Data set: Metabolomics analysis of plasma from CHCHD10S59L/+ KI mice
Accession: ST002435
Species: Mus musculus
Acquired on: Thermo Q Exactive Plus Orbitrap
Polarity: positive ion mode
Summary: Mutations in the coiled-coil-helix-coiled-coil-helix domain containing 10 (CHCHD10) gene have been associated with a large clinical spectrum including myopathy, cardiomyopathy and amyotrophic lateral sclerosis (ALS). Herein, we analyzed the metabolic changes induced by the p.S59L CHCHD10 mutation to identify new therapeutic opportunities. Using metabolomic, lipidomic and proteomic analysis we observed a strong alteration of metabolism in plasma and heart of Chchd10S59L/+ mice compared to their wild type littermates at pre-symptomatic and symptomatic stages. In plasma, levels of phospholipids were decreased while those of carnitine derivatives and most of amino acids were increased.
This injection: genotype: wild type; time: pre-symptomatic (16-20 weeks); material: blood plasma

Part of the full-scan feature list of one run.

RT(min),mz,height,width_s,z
9.66,666.428,2.7e5,2,-
9.67,186.957,3.0e5,4,-
9.67,551.330,1.7e6,3,2
9.67,623.290,1.4e6,3,1
9.67,303.885,3.1e5,4,-
9.67,524.686,8.5e5,2,1
9.67,813.015,7.3e5,2,-
9.67,862.576,7.0e5,2,2
9.67,812.512,2.7e5,2,-
9.68,506.361,1.4e6,2,1
9.68,797.542,1.2e6,2,1
9.68,564.329,4.3e5,4,-
9.68,160.061,2.8e5,3,-
9.68,122.097,1.8e6,3,-
9.68,160.097,6.0e5,13,-
9.68,600.891,4.5e5,2,-
9.69,550.827,1.1e6,3,-
9.69,524.048,6.8e5,2,-
9.69,147.085,5.2e5,99,-
9.69,813.517,5.2e5,4,-
9.69,564.439,4.6e5,2,-
9.69,123.100,3.3e5,3,-
9.69,568.362,2.0e6,3,-
9.69,592.347,1.2e6,3,1
9.69,797.040,1.1e6,2,1
9.69,613.260,6.2e5,3,1
9.69,382.928,2.8e5,2,-
9.70,128.020,9.1e5,8,-
9.70,796.031,6.5e5,2,2
9.70,114.092,6.3e5,90,-
9.70,152.036,5.6e5,2,-
9.70,172.133,3.2e5,7,-
9.70,303.193,3.1e5,3,-
9.71,110.009,8.7e5,6,-
9.71,569.366,5.3e5,4,-
9.71,706.430,5.0e5,3,-
9.71,550.322,3.5e5,3,-
9.71,482.325,1.0e6,3,1
9.71,534.347,1.0e6,3,2
9.71,653.427,3.0e5,3,-
9.71,124.087,2.6e5,4,-
9.72,122.097,1.6e6,3,-
9.72,549.818,3.4e5,4,-
9.72,106.087,1.4e6,5,-
9.72,141.066,1.2e6,6,-
9.72,83.061,1.0e6,4,-
9.73,533.843,1.3e6,3,-
9.73,590.332,1.1e6,3,1
9.73,621.273,4.2e5,4,-
9.73,549.316,5.4e5,4,-
9.73,504.345,5.1e5,3,1
9.74,794.017,7.2e5,2,2
9.74,533.341,1.5e6,3,-
9.74,192.062,9.4e5,6,-
9.74,169.046,7.2e5,7,-
9.74,152.036,6.3e5,7,-
9.74,610.373,3.8e5,3,1
9.74,522.042,3.4e5,3,1
9.74,622.280,2.8e5,3,-
9.74,668.379,2.8e5,3,-
9.75,696.446,3.5e5,4,-
9.76,527.341,2.5e5,3,-
9.77,538.424,1.4e6,3,1
9.77,74.097,7.6e5,4,-
9.78,61.041,5.1e5,13,-
9.78,512.363,1.2e6,3,-
9.78,110.009,6.5e5,6,-
9.78,532.338,6.0e5,3,-
9.79,548.312,1.1e6,2,-
9.79,72.082,6.0e5,8,-
9.79,119.090,3.5e5,5,-
9.79,169.059,7.0e5,3,-
9.79,185.033,5.9e5,2,-
9.80,242.023,3.2e5,3,-
9.80,315.116,8.1e5,3,1
9.80,215.052,6.0e5,5,-
9.80,347.066,4.2e5,2,-
9.80,102.056,3.7e5,7,-
9.81,83.061,1.2e6,2,1
9.81,688.381,3.0e5,2,1
9.82,101.072,1.1e6,4,-
9.82,719.322,2.8e5,3,-
9.82,531.325,1.1e6,3,2
9.82,171.077,1.0e6,5,1
9.82,570.342,5.0e5,3,-
9.82,169.978,4.4e5,5,-
9.82,560.296,3.5e5,2,-
9.82,148.074,3.4e5,4,-
9.82,720.328,3.1e5,3,-
9.82,245.994,3.1e5,3,-
9.83,588.316,4.3e5,3,-
9.83,790.993,4.2e5,2,2
9.83,170.118,3.8e5,3,-
9.83,619.257,8.2e5,2,1
9.83,296.259,5.3e5,2,1
9.83,547.299,4.8e5,2,-
9.83,344.693,3.8e5,4,-
9.83,200.973,3.3e5,3,-
9.83,520.019,2.8e5,3,-
9.84,609.230,4.6e5,2,-
9.84,303.884,3.9e5,3,-
9.84,520.652,3.7e5,3,-
9.84,546.797,3.2e5,2,-
9.84,654.399,2.8e5,4,1
9.84,230.096,2.6e5,3,-
9.84,187.144,2.6e5,3,-
9.84,468.310,8.1e5,3,-
9.84,778.994,6.7e5,2,2
9.84,502.329,6.5e5,2,-
9.84,794.968,2.5e5,2,2
9.84,582.378,1.3e6,3,1
9.84,766.993,7.7e5,3,2
9.85,534.797,6.5e5,2,1
9.85,566.310,5.0e5,4,-
9.85,143.082,4.2e5,4,-
9.85,782.968,4.4e5,2,2
9.85,420.287,2.9e5,2,-
9.86,783.972,2.9e5,2,-
9.86,206.118,2.4e5,2,-
9.86,100.076,5.6e5,3,-
9.87,754.993,1.6e6,4,2
9.87,98.985,1.0e6,5,-
9.87,496.624,1.0e6,3,1
9.87,508.826,2.5e5,2,-
9.87,771.469,1.4e6,3,-
9.87,770.466,8.3e5,3,-
9.87,597.267,3.4e5,4,-
9.87,512.335,3.1e5,2,-
9.88,564.316,9.5e5,4,1
9.88,151.116,4.6e5,18,-
9.88,496.049,1.6e6,3,1
9.88,125.000,1.5e6,5,-
9.88,508.324,9.2e5,3,-
9.88,497.783,3.0e5,3,-
9.88,86.096,3.0e5,3,-
9.88,72.081,2.9e5,3,-
9.88,770.968,1.8e6,4,-
9.88,177.095,2.5e5,6,-
9.89,58.065,3.5e5,5,-
9.89,86.097,2.6e5,3,-
9.89,772.472,3.5e5,3,-
9.89,132.066,3.2e5,15,-
9.89,327.009,2.6e5,17,-
9.89,215.085,2.6e5,10,-
9.90,522.797,2.0e6,3,-
9.90,83.061,1.2e6,16,-
9.90,585.228,1.2e6,2,1
9.90,771.971,7.8e5,2,-
9.90,736.478,5.4e5,2,-
9.90,382.928,3.5e5,2,-
9.90,226.013,3.5e5,5,-
9.90,217.108,3.5e5,5,-
9.90,533.787,3.2e5,2,-
9.90,595.258,1.9e6,3,-
9.90,596.264,1.3e6,4,-
9.90,496.641,9.1e5,3,1
9.90,538.352,7.2e5,3,-
9.90,756.496,5.2e5,4,-
9.90,303.884,4.9e5,3,-
9.90,160.061,4.1e5,2,-
9.90,172.133,4.0e5,3,-
9.91,147.085,4.4e5,16,-
9.91,143.959,3.3e5,3,-
9.91,598.266,3.0e5,2,-
9.91,144.066,1.4e6,186,-
9.91,391.285,3.1e5,6,-
9.91,508.827,3.0e5,1,-
9.91,151.097,2.5e5,13,-
9.92,568.326,8.6e5,3,1
9.92,522.358,6.6e5,2,-
9.92,224.012,4.0e5,6,-
9.92,279.171,4.8e5,4,1
9.92,534.320,4.3e5,3,-
9.92,406.271,4.0e5,3,-
9.92,150.128,3.2e5,469,-
9.92,200.092,7.2e5,3,-
9.93,144.982,9.5e5,3,-
9.93,359.912,3.0e5,2,-
9.93,61.041,5.3e5,16,-
9.93,654.399,3.3e5,4,-
9.94,314.135,2.7e5,3,-
9.94,668.415,4.5e5,3,-
9.94,516.307,2.6e5,4,-
9.95,497.160,7.5e5,4,1
9.95,532.281,3.6e5,3,-
9.96,223.989,1.9e6,4,-
9.96,204.124,1.1e6,4,-
9.96,170.118,9.3e5,3,1
9.96,186.957,8.5e5,4,-
9.96,527.850,8.4e5,4,1
9.96,169.978,6.6e5,4,-
9.96,494.813,6.5e5,1,-
9.96,200.973,6.0e5,4,-
9.96,382.928,5.9e5,3,1
9.96,500.840,5.9e5,3,1
9.96,523.856,5.9e5,4,1
9.96,158.962,5.7e5,1,-
9.96,504.834,5.6e5,4,1
9.96,359.912,5.6e5,3,1
9.96,311.234,5.2e5,4,1
